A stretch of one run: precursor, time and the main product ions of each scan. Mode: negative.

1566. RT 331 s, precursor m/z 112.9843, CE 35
> 68.9945/100
> 112.9845/7

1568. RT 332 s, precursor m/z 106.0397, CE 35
> 59.9953/1
> 64.0181/11
> 65.0133/14
> 79.0290/1
> 106.0399/100

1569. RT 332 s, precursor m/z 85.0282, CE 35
> 58.9465/5
> 63.9513/5
> 70.9493/5
> 85.0283/100

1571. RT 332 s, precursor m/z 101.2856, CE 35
> 57.0334/100
> 73.0283/14
> 83.0127/13

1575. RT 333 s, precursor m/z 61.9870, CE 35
> 61.9872/100
> 61.9952/38

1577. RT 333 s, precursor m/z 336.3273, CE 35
> 55.0810/2
> 58.0287/4
> 63.8837/1
> 65.9053/1
> 75.9632/2
> 140.9424/2
> 174.1674/2
> 197.0402/2
> 218.2183/8
> 274.8810/3
> 336.3276/100

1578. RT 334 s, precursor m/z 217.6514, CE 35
> 103.9224/39
> 112.0504/100
> 132.0372/43
> 180.9843/43
> 194.8380/39
> 215.0710/39

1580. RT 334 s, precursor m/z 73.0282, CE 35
> 73.0283/100

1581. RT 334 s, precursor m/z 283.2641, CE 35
> 219.8743/1
> 283.2644/100

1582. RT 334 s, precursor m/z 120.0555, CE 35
> 61.9873/5
> 79.0289/4
> 86.1069/3
> 86.9987/3
> 103.9191/4
> 120.0557/100

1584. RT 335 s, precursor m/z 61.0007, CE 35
> 60.9919/100

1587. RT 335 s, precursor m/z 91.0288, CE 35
> 50.0024/22
> 59.0127/3
> 59.9661/8
> 64.0181/5
> 69.9441/2
> 70.8862/2
> 72.9140/2
> 72.9166/2
> 74.9896/48
> 75.9610/6
> 91.0290/100

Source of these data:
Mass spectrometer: Q Exactive
Sample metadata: material: standard mix of compounds in water; run type: standard; method: HILIC negative mode DDA; sample source: Standards; chromatography: HILIC; SeQuant ZIC- pHILIC (150 x 2.1mm,5um)
Dataset: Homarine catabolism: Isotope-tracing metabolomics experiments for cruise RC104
